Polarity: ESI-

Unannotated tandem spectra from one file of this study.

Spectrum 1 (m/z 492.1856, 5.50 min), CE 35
424.1971 100
446.1791 18
425.2005 17
447.1823 3
473.2067 3
474.2100 1
424.0542 1

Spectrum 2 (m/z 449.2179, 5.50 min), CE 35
413.2404 100
414.2437 15
358.8620 7

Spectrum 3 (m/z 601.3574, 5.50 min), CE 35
474.2930 100
583.3457 52
584.3287 44
297.1459 43
413.2407 25
475.2962 16
187.1093 13
456.2815 12
455.2984 8
585.3324 8

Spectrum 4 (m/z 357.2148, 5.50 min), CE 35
339.2035 100
340.2072 13
296.1615 3
230.1510 2

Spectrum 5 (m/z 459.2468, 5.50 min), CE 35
413.2405 100
414.2435 15
322.8865 2
404.8107 1

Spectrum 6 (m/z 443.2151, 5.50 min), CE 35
328.1512 100
230.1510 28
266.1147 17
329.1547 13
374.8860 5
178.2319 5
186.1246 5
306.9195 4
231.1540 4
213.1244 1

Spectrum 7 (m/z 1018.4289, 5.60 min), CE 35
1003.4205 100
1003.9218 86
996.4130 34
996.9142 33
1004.4230 29
981.4077 28
981.9089 27
673.2298 20
988.4139 18
988.9162 15

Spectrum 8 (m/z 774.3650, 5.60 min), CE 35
442.1938 100
756.3523 79
744.3524 65
657.2837 41
412.1831 39
757.3534 18
726.3425 15
745.3562 13
443.1967 12
424.1834 11

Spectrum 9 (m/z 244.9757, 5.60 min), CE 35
200.9855 100
201.9885 7
226.9653 3
182.9755 2
216.9342 1
176.9006 1
199.9887 1

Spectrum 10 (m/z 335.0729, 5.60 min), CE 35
145.0507 100
167.0326 48
244.9284 17
294.9749 7
318.1098 6
315.0666 6
309.0260 6
200.9651 5
146.0541 5
266.9583 4

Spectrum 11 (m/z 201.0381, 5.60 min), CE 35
89.0241 100
110.9697 6
108.0816 5
90.0273 3
172.8854 2
157.9669 2
129.0163 1
157.0863 1
142.0868 1

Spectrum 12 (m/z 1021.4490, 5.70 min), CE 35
1003.4356 100
1003.9365 85
888.9018 63
889.4026 60
946.4153 50
880.3976 46
879.8963 44
946.9164 41
937.4095 31
937.9106 31

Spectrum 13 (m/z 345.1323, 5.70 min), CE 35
277.1442 100
197.1156 12
278.1474 11
276.9405 6
299.2084 3
277.0235 2
254.8839 2
208.9531 2
308.9087 1
328.1502 1

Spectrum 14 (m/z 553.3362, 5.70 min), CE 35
382.2461 100
492.2824 80
535.3244 54
297.1459 47
365.2189 38
187.1092 32
364.2355 32
462.8668 27
425.2882 24
493.2859 14

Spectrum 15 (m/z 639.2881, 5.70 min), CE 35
593.2808 100
594.2836 20
571.2989 8
570.8436 4
502.8564 3
572.3013 2
593.8264 1
503.9155 1

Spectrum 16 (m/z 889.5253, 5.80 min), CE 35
761.4771 100
871.5134 81
474.2936 54
584.3300 42
591.3726 33
762.4800 24
872.5160 23
701.4083 16
414.2248 8
585.3331 7

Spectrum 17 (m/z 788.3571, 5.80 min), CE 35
659.3124 100
520.2017 23
660.3152 20
641.3016 14
391.1594 5
770.3435 5
521.2046 4
642.3037 3
373.1486 3
513.2438 2

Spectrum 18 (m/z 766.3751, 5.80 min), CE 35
637.3306 100
619.3201 32
638.3331 21
498.2200 16
369.1775 13
748.3625 11
620.3232 7
351.1670 7
223.1086 3
749.3632 3

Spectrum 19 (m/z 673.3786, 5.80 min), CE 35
627.3716 100
628.3747 23
456.2831 1

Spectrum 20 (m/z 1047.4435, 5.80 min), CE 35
932.4141 100
1029.4297 94
983.4420 71
863.3560 39
914.4030 25
965.4316 21
868.4164 21
1030.4302 19
933.4164 17
984.4448 16

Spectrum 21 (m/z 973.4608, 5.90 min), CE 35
641.2889 100
943.4472 76
955.4470 74
611.2785 47
925.4370 26
944.4508 17
956.4483 16
623.2785 16
642.2922 13
593.2680 12

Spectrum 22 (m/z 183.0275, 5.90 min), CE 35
115.0397 100
116.0430 4
138.9066 4
84.9903 1
122.8952 1
140.0714 1

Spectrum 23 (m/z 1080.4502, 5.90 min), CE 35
1062.4368 100
1036.4209 80
1018.4104 64
1063.4359 23
1044.4261 22
1019.4116 17
1037.4235 17
1000.3998 16
933.3934 9
575.2098 8

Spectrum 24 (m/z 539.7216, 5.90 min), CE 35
530.7148 100
531.2153 47
517.7070 43
466.1935 29
508.7014 23
332.1247 19
518.2084 19
521.7093 18
466.6950 14
480.3087 13

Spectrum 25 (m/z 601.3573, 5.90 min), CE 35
357.2145 100
297.1458 51
467.2509 36
413.2406 31
583.3459 28
339.2038 22
187.1092 14
473.3088 12
358.2176 10
584.3497 6

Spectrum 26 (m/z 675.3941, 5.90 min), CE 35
357.2146 100
657.3821 63
487.2773 49
467.2512 47
297.1460 45
339.2040 24
658.3856 14
547.3451 14
358.2177 11
601.3562 11

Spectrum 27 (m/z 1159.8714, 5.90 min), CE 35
1110.3820 100
1110.8837 96
1111.3848 51
1111.8853 12

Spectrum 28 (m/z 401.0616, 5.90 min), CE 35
381.0548 100
314.0567 69
270.9782 59
333.0531 39
358.0831 27
270.8287 19
332.8593 18
356.7968 15
355.0351 13
382.0575 12

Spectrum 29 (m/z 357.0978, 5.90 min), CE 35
312.0408 100
297.2431 24
314.0562 13
312.8399 9
238.0716 7
288.9139 7
268.0507 7
228.9674 7
286.8243 7
329.2332 6

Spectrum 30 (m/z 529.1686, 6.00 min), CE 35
308.0778 100
309.0811 10
460.8756 5
482.9377 4
150.0566 4
460.9344 3
430.7631 2
417.0261 2
378.1042 1

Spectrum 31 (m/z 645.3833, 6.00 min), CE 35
474.2932 100
627.3717 49
584.3297 47
297.1460 33
457.2661 31
475.2967 13
517.3354 11
456.2828 11
628.3750 9
571.3458 7

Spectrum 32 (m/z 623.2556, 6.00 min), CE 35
608.2488 100
608.7503 52
290.0879 15
609.2519 13
543.2665 4
614.2483 4
573.2768 3
614.7468 2
564.9746 2

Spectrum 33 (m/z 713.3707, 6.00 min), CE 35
645.3822 100
667.3635 61
646.3859 22
668.3644 14
678.4298 11
601.3566 4
583.3447 2

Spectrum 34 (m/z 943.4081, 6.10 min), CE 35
925.3947 100
798.3682 93
895.3842 79
913.3946 70
926.3841 39
901.3833 25
511.2273 21
810.3680 21
907.3849 20
896.3851 13

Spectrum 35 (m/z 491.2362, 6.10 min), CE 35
455.1593 100
401.2405 68
445.2046 19
456.1622 19
454.1519 14
402.2436 11
400.8665 4
418.8817 3
430.0840 3
446.2076 3

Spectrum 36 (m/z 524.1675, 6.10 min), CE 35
426.1988 100
427.2015 17
479.1101 9
456.1007 2

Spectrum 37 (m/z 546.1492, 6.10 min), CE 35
426.1988 100
427.2022 18
528.2298 5
500.1219 4
528.1330 3
501.0902 2
241.1194 2

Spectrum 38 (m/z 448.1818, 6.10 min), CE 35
302.1119 100
430.1702 62
386.1807 16
303.1151 8
431.1737 7
351.0517 5
403.0322 5
380.8023 4
389.7695 4
404.1922 3

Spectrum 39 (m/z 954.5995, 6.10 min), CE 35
783.5093 100
723.4406 96
613.4043 95
893.5440 63
553.3348 53
443.2992 45
936.5873 27
954.5978 26
826.5512 26
784.5119 23

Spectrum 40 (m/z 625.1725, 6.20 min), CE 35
535.1761 100
513.1944 73
579.1397 24
536.1788 16
514.1972 13
589.0949 11
580.1429 4

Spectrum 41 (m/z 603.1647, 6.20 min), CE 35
557.1578 100
567.1131 22
558.1610 17
568.1158 4
512.8448 2

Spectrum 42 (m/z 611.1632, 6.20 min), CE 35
513.1943 100
514.1971 15

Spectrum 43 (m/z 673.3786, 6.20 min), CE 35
627.3716 100
645.3822 51
628.3748 22
646.3856 12

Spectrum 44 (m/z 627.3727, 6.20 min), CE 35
499.3247 100
609.3612 52
500.3273 19
481.3141 11
610.3640 10
358.1990 5
396.2147 4
456.2840 4
378.2033 3
230.1510 3

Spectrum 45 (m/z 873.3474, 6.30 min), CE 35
582.2511 100
583.2543 13
829.3552 5
608.2666 3

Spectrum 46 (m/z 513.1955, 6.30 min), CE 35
398.1675 100
397.1839 33
496.1675 17
399.1709 13
283.1413 11
380.1573 7
495.1838 4
497.1707 3
469.2047 1

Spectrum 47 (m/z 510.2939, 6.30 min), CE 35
466.3032 100
492.2823 65
382.2459 43
322.1773 20
467.3063 19
297.1458 17
493.2855 13
383.2493 6
187.1090 5
364.2354 3

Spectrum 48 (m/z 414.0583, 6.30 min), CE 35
378.0804 100
379.0839 12
346.9827 6
345.9298 6
346.9017 6
370.0144 4
345.9863 4
278.9144 4
346.8007 2
345.9006 2

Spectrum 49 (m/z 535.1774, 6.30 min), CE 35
402.1391 100
251.0287 31
518.1485 30
517.1656 26
420.1494 21
403.1426 12
305.1230 12
283.1411 7
519.1527 4
419.1659 3

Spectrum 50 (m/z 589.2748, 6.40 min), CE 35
571.2627 100
554.2361 66
572.2663 17
555.2393 16
547.2510 2

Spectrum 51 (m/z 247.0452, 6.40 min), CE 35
179.0572 100
180.0608 5
200.8807 5
185.1181 2
115.0398 2
146.9609 2
203.9724 2
129.0554 2
178.8974 1
219.0181 1

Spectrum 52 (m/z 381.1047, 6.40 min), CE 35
179.0571 100
312.9852 8
180.0607 5
206.0680 2
164.0337 2
335.0446 2
244.9977 2

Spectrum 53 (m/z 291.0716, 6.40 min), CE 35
179.0573 100
247.8936 7
180.0610 5
219.0498 3
263.8697 2
272.9019 2
203.9037 2
245.8593 1

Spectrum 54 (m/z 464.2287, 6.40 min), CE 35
428.2512 100
429.2544 14

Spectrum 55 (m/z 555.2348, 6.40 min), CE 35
475.2770 100
476.2803 16
427.1868 2

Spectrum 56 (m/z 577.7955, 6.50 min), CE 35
568.7887 100
569.2895 51
569.7907 15
282.0727 5
560.2793 2
559.7834 1
560.7796 1

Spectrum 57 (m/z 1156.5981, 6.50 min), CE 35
1138.5839 100
1139.5834 25
1121.5588 20
1120.5736 6
1122.5605 5
851.3888 3
837.4942 2
855.5045 2
838.4805 2
709.4354 2

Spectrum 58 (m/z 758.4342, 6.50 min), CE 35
722.4561 100
723.4588 23

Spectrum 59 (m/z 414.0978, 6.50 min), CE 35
340.1877 100
368.0911 71
396.0865 26
371.2298 22
397.2089 20
354.1671 16
244.1304 11
369.0944 10
334.0870 10
378.0767 10

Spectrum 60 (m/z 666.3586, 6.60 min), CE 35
636.3465 100
648.3464 31
637.3497 20
577.3087 10
649.3500 6
508.2888 4
394.2213 3
371.2310 1
648.1589 1

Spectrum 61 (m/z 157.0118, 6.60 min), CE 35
89.0242 100
113.0605 4
74.0244 2
96.9597 2
129.0038 1
90.0274 1

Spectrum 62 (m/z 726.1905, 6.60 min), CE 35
628.2208 100
629.2241 15
610.2105 6
611.2118 1

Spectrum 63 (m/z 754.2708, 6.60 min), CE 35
736.2582 100
605.2181 41
737.2610 22
507.2182 15
590.1900 13
572.1797 11
477.2074 7
706.2486 3
606.2201 3
688.2376 3

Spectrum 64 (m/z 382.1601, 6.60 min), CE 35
314.1720 100
336.1544 71
328.8525 21
315.1750 12
179.0573 10
337.1575 7
314.8581 4
180.0607 3
314.9579 3

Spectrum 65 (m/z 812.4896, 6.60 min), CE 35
766.4822 100
767.4847 29
722.4581 1

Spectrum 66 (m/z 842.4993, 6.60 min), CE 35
796.4926 100
797.4954 27
784.4923 2

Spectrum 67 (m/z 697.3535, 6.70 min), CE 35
679.3410 100
653.3254 93
635.3147 47
654.3282 15
680.3441 15
667.3410 13
522.2310 12
636.3177 9
568.3096 5
649.3302 4

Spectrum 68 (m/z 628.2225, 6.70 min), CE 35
610.2103 100
592.1997 18
611.2134 17
496.1679 13
380.1573 8
593.2014 3
497.1706 1

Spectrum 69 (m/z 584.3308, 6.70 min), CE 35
510.2932 100
566.3194 47
456.2827 37
492.2826 36
528.3037 29
554.3195 26
474.2928 22
511.2973 19
494.8031 16
297.1455 11

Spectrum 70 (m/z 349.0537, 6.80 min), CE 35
305.0631 100
239.1034 20
306.0662 7
320.9449 5
227.0856 4
271.0753 3
283.0933 2
302.9344 2
240.1070 2
264.0365 2

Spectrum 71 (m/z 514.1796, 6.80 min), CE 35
496.1677 100
497.1707 17
399.1511 6
378.9180 2
446.8455 2
381.1407 2
380.1572 1

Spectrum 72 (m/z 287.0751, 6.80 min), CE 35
241.0693 100
219.0873 20
167.0326 7
242.0727 7
218.9827 4
213.0253 2
240.9277 2
156.8952 1

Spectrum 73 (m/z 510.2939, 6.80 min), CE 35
382.2459 100
492.2822 40
364.2353 30
322.1772 19
383.2491 14
493.2854 8
365.2390 4
438.7915 3
296.1982 3
398.7993 3

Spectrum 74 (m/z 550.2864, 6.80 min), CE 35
448.2176 100
278.1124 98
297.1457 25
340.1880 19
362.1700 19
235.0704 18
422.2384 17
449.2203 13
400.2569 11
532.2745 9

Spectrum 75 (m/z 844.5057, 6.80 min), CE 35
814.4935 100
826.4938 30
815.4964 27
827.4872 11
445.2563 5
475.2668 3
454.2773 2
437.2514 2
796.4827 2
472.2883 1

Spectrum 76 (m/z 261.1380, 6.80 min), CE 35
173.8714 100
223.8390 54
217.8610 44
192.9287 21
222.8423 19
192.8491 13
224.8392 11
171.8204 11
243.8798 11
214.9647 11

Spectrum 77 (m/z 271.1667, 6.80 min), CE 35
226.9524 100
224.9386 51
225.1606 38
227.8356 30
180.9123 17
166.9493 17
224.9631 16
225.2223 15
154.8981 12
227.9357 12

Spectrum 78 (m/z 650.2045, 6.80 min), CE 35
632.1923 100
633.1935 16
518.1489 14
517.1661 4
420.1494 4
348.0443 3
552.2771 2

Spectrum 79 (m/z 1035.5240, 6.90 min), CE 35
1017.5104 100
1018.5119 25
677.3842 13
775.3843 8
999.5003 4
993.5007 3
886.4147 3
659.3742 2
678.3858 2
1000.4907 2

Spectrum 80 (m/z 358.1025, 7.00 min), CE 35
340.0912 100
341.0750 29
322.0806 10
341.0950 9
323.0647 5
342.0784 4
298.0809 4
297.1454 1

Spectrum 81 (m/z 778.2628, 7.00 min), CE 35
649.2187 100
760.2504 41
761.2356 40
631.2082 19
650.2215 16
534.1923 10
265.0445 9
362.0605 6
344.0500 6
397.0981 5

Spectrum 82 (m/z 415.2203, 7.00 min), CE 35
397.2088 100
398.2120 15
281.1140 4

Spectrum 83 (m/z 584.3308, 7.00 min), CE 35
566.3189 100
456.2826 82
528.3036 58
554.3192 51
474.2931 39
438.2722 25
297.1459 24
567.3223 20
457.2862 13
555.3225 10

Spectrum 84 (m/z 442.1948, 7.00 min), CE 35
398.1675 100
323.1356 23
341.1462 20
226.1194 12
399.1707 11
381.1409 3
425.1669 3
353.1324 2
324.1390 2
342.1495 2

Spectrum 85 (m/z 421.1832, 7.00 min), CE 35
259.1296 100
331.1507 60
290.0878 15
329.1715 13
403.1716 13
128.0350 13
200.0561 11
241.1190 10
352.8535 9
403.0649 8

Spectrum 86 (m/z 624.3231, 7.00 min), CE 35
436.2065 100
606.3113 98
450.2334 21
607.3145 20
297.1459 16
414.2247 15
496.2750 14
235.0705 14
437.2097 14
304.1881 11

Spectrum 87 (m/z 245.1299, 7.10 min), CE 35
186.0560 100
201.9932 19
176.9006 17
146.9612 17
187.0593 9
174.9627 4
178.0507 4
176.9599 3
156.9518 3
142.0659 3

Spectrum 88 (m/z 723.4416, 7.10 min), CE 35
382.2463 100
552.3510 84
492.2825 73
662.3868 47
322.1775 43
510.2932 27
553.3554 17
705.4277 15
383.2493 13
493.2858 11

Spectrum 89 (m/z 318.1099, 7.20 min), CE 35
301.0828 100
302.0861 11
221.8430 2
274.8817 1
274.9185 1

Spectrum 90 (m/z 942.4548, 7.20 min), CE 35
898.4272 100
924.4419 27
880.4162 23
899.4300 22
854.4005 19
836.3898 7
925.4440 6
881.4163 6
752.3582 5
855.4033 5

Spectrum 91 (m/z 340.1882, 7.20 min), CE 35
230.1510 100
322.1771 38
212.1405 35
238.1197 13
231.1547 8
296.1979 7
323.1806 5
256.1302 5
267.8929 4
213.1247 3

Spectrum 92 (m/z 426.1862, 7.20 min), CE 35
358.1981 100
359.2016 16
380.1825 4
381.0140 1

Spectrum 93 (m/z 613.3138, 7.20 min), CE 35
604.3070 100
604.8085 49
605.3096 13
282.0727 6
567.2741 4
595.8008 2
595.2989 1

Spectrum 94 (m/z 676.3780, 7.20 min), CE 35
602.3400 100
584.3297 31
603.3423 18
474.2935 8
585.3312 6
658.3660 4
548.3307 4
297.1461 3
358.1988 2

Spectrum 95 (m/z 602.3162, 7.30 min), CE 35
572.3038 100
558.2882 62
584.3042 36
573.3072 19
528.2774 13
559.2907 9
540.2774 8
585.3065 5
327.1669 4
556.9380 3

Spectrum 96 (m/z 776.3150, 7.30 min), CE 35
758.3024 100
712.3148 68
592.2287 50
759.3051 21
668.3262 20
713.3181 16
746.3015 16
694.3042 12
275.0704 11
482.2240 11

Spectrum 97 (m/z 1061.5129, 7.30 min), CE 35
1043.4993 100
1044.5024 21
1013.4888 10
1025.4886 8
898.3793 3
1014.4936 3
664.2942 3
938.4570 2
1026.4905 2
818.3906 2

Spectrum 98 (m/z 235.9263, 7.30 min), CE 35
145.9306 100
101.9409 41
166.9241 2
146.9314 2
190.8518 1
162.8931 1
116.9283 1

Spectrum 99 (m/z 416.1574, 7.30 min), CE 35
358.1982 100
359.2016 16
380.1815 3
372.1232 2

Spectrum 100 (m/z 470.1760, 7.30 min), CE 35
358.1983 100
380.1807 20
359.2018 12
381.1846 2
412.1174 2
434.1200 1
432.1219 1
340.1876 1
